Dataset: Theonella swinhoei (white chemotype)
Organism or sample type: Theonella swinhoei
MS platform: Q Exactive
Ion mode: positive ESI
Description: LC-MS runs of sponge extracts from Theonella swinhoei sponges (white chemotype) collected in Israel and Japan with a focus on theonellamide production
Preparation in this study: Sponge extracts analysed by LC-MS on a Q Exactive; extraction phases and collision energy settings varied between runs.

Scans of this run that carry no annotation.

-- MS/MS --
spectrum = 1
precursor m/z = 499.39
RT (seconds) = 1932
1. 227.201  100
2. 228.204  98
3. 229.206  13
4. 104.079  2
5. 230.210  1
6. 147.102  1

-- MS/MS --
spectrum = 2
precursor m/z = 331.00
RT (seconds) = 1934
1. 98.985  100
2. 227.200  58
3. 284.294  19
4. 122.081  8
5. 174.992  6
6. 176.989  4
7. 285.298  4
8. 74.061  4
9. 223.063  3
10. 314.305  2
11. 118.086  2
12. 100.989  2
13. 71.086  2
14. 89.060  2

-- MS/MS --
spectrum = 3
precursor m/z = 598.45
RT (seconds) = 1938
1. 255.232  100
2. 256.235  18
3. 89.060  13
4. 133.086  6
5. 171.138  5
6. 227.200  5
7. 117.091  4
8. 87.045  3
9. 95.086  2
10. 115.075  2
11. 257.239  1
12. 113.060  1
13. 109.101  1
14. 241.216  1

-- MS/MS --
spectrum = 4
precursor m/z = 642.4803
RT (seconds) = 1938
1. 255.232  100
2. 89.060  26
3. 256.235  19
4. 171.138  9
5. 133.086  8
6. 57.071  4
7. 71.086  4
8. 59.050  3
9. 227.200  3
10. 87.045  3
11. 95.086  3
12. 113.060  2
13. 241.216  2
14. 81.071  2

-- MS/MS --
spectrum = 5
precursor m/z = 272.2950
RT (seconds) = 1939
1. 272.295  100
2. 62.061  22
3. 57.071  17
4. 71.086  15
5. 244.263  14
6. 254.284  10
7. 85.102  9
8. 72.045  8
9. 58.066  7
10. 254.248  6
11. 90.056  6
12. 95.086  4
13. 69.071  4
14. 81.071  3

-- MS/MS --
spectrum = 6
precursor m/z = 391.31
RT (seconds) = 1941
1. 227.200  100
2. 149.023  95
3. 228.204  16
4. 150.027  9
5. 167.034  6
6. 355.070  5
7. 223.063  4
8. 225.043  4
9. 173.133  4
10. 299.061  3
11. 285.009  3
12. 89.060  3
13. 356.070  3
14. 357.068  2

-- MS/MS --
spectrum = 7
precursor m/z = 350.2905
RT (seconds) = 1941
1. 227.200  100
2. 228.204  17
3. 89.060  11
4. 98.985  7
5. 57.071  5
6. 87.045  5
7. 71.086  5
8. 95.086  4
9. 149.023  3
10. 81.070  3
11. 85.102  3
12. 109.101  3
13. 133.086  3
14. 69.071  2

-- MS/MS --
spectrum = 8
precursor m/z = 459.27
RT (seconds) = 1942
1. 457.313  100
2. 133.086  61
3. 125.000  50
4. 121.065  42
5. 165.091  35
6. 169.026  23
7. 247.206  13
8. 315.180  12
9. 291.232  12
10. 209.117  12
11. 236.149  10
12. 177.112  7
13. 147.080  6
14. 442.353  5

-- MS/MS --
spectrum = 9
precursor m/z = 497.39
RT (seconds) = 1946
1. 227.200  100
2. 228.204  17
3. 184.073  11
4. 104.107  5
5. 103.076  4
6. 117.091  4
7. 229.206  2
8. 115.076  2
9. 175.133  1
10. 147.102  1

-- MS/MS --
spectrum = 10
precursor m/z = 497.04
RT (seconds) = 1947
1. 227.200  100
2. 228.204  17
3. 184.073  16
4. 104.107  7
5. 103.076  4
6. 117.091  4
7. 115.076  3
8. 175.133  2
9. 229.205  2

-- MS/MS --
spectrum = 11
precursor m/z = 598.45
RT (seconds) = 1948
1. 255.232  100
2. 256.235  19
3. 89.060  12
4. 133.086  7
5. 117.091  5
6. 227.201  4
7. 171.138  4
8. 87.045  3
9. 115.076  3
10. 95.086  2
11. 241.216  1
12. 257.238  1
13. 175.133  1
14. 109.102  1

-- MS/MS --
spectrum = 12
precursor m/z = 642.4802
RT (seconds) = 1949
1. 255.232  100
2. 89.060  24
3. 256.235  19
4. 171.138  8
5. 133.086  8
6. 57.071  3
7. 59.050  3
8. 227.200  3
9. 95.086  3
10. 87.045  3
11. 81.071  3
12. 113.060  2
13. 71.086  2
14. 257.238  2

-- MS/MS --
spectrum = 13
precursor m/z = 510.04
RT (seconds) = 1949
1. 255.232  100
2. 256.235  18
3. 184.073  18
4. 227.200  12
5. 117.091  6
6. 133.086  4
7. 115.076  4
8. 109.102  2
9. 228.203  2
10. 121.102  2
11. 175.133  2
12. 149.133  2
13. 135.117  2
14. 171.138  2

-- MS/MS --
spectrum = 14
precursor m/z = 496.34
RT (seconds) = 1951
1. 227.200  100
2. 228.204  16
3. 184.073  12
4. 104.107  6
5. 103.076  4
6. 117.091  4
7. 115.076  3
8. 175.133  2
9. 147.101  1
10. 229.206  1
11. 108.086  1

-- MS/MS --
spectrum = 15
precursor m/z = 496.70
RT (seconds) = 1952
1. 227.200  100
2. 228.204  18
3. 184.073  10
4. 104.107  5
5. 103.076  4
6. 117.091  3
7. 115.076  2
8. 229.205  1
9. 175.133  1
10. 147.101  1

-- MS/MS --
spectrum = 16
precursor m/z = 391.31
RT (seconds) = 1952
1. 227.200  100
2. 149.023  90
3. 228.204  16
4. 150.027  8
5. 167.034  5
6. 223.063  4
7. 225.043  4
8. 173.132  3
9. 355.070  3
10. 299.062  3
11. 356.070  3
12. 357.067  3
13. 285.010  2
14. 103.076  2

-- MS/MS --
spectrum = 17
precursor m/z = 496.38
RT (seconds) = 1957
1. 227.200  100
2. 184.073  21
3. 228.204  17
4. 104.107  10
5. 103.076  5
6. 117.091  5
7. 115.076  3
8. 175.133  2
9. 256.235  1
10. 229.205  1
11. 147.102  1
12. 108.086  1
13. 255.232  1
14. 157.123  1

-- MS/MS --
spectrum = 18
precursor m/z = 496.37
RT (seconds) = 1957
1. 227.200  100
2. 184.073  27
3. 228.204  17
4. 104.107  13
5. 117.091  6
6. 103.076  4
7. 115.076  3
8. 256.235  3
9. 175.133  2
10. 185.076  2
11. 108.086  2
12. 255.231  2
13. 229.206  2
14. 109.102  1

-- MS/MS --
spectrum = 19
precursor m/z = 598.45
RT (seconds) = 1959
1. 255.232  100
2. 256.235  19
3. 89.060  14
4. 133.086  7
5. 171.138  6
6. 227.200  4
7. 117.091  4
8. 87.045  3
9. 115.076  2
10. 95.086  2
11. 241.216  2
12. 257.238  2
13. 157.086  1
14. 85.102  1

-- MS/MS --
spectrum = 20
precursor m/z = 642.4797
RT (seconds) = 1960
1. 255.232  100
2. 89.060  23
3. 256.235  19
4. 171.138  9
5. 133.086  7
6. 95.086  3
7. 87.045  3
8. 59.050  3
9. 57.071  3
10. 81.071  3
11. 227.201  2
12. 113.060  2
13. 71.086  2
14. 257.238  2

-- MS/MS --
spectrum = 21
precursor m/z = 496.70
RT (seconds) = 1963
1. 227.200  100
2. 184.073  28
3. 228.204  16
4. 104.107  12
5. 103.076  5
6. 117.091  4
7. 115.076  3
8. 175.133  2
9. 185.077  2
10. 229.205  1
11. 478.329  1
12. 256.235  1
13. 255.231  1
14. 157.122  1

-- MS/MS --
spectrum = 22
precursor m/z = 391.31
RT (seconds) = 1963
1. 227.200  100
2. 149.023  78
3. 228.204  17
4. 173.132  12
5. 150.027  7
6. 167.034  5
7. 355.069  3
8. 225.043  3
9. 223.063  2
10. 89.060  2
11. 285.009  2
12. 299.062  2
13. 103.076  2
14. 255.210  2

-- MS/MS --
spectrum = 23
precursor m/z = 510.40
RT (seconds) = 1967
1. 255.232  100
2. 117.091  24
3. 256.235  19
4. 184.073  18
5. 115.076  14
6. 227.200  8
7. 175.133  7
8. 157.122  5
9. 133.086  5
10. 108.086  3
11. 109.102  2
12. 257.239  2
13. 135.117  2
14. 233.174  2

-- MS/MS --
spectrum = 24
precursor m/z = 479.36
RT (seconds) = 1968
1. 227.200  100
2. 228.204  16
3. 299.061  16
4. 223.064  13
5. 225.043  5
6. 300.062  4
7. 103.076  4
8. 109.102  3
9. 355.069  3
10. 135.117  3
11. 133.086  3
12. 121.101  3
13. 117.091  3
14. 149.132  2

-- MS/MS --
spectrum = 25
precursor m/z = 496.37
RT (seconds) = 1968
1. 227.200  100
2. 184.073  50
3. 104.107  19
4. 228.204  16
5. 117.091  6
6. 103.076  5
7. 115.076  4
8. 185.077  3
9. 255.232  2
10. 256.235  2
11. 175.133  2
12. 478.327  2
13. 157.122  2
14. 108.086  1

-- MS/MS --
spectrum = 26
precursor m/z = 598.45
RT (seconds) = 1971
1. 255.232  100
2. 256.235  19
3. 89.060  13
4. 133.086  6
5. 171.138  6
6. 117.091  5
7. 227.200  3
8. 87.045  3
9. 115.076  2
10. 95.086  2
11. 257.238  2
12. 241.216  2
13. 113.060  1
14. 109.102  1

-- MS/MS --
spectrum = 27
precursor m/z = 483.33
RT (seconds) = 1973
1. 184.073  100
2. 104.107  63
3. 227.200  13
4. 464.313  6
5. 185.077  6
6. 313.273  6
7. 133.086  5
8. 299.258  5
9. 105.111  4
10. 125.000  4
11. 117.091  3
12. 228.204  3
13. 465.316  2
14. 115.076  2

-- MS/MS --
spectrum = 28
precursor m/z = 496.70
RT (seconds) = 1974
1. 227.200  100
2. 184.073  71
3. 104.107  23
4. 228.204  17
5. 117.091  6
6. 185.077  5
7. 115.076  4
8. 103.076  4
9. 255.231  3
10. 478.329  2
11. 125.000  2
12. 175.133  2
13. 256.235  2
14. 229.206  2

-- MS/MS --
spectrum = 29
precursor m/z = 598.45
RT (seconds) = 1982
1. 255.232  100
2. 256.235  19
3. 89.060  11
4. 171.138  6
5. 133.086  5
6. 117.091  4
7. 87.045  3
8. 115.076  2
9. 227.200  2
10. 95.086  2
11. 257.238  2
12. 241.216  1
13. 175.133  1
14. 99.081  1

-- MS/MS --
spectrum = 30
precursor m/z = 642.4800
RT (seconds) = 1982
1. 255.232  100
2. 89.060  21
3. 256.235  21
4. 171.138  9
5. 133.086  7
6. 59.050  3
7. 95.086  3
8. 241.216  3
9. 87.045  3
10. 57.071  3
11. 227.201  3
12. 81.070  2
13. 71.086  2
14. 257.238  2
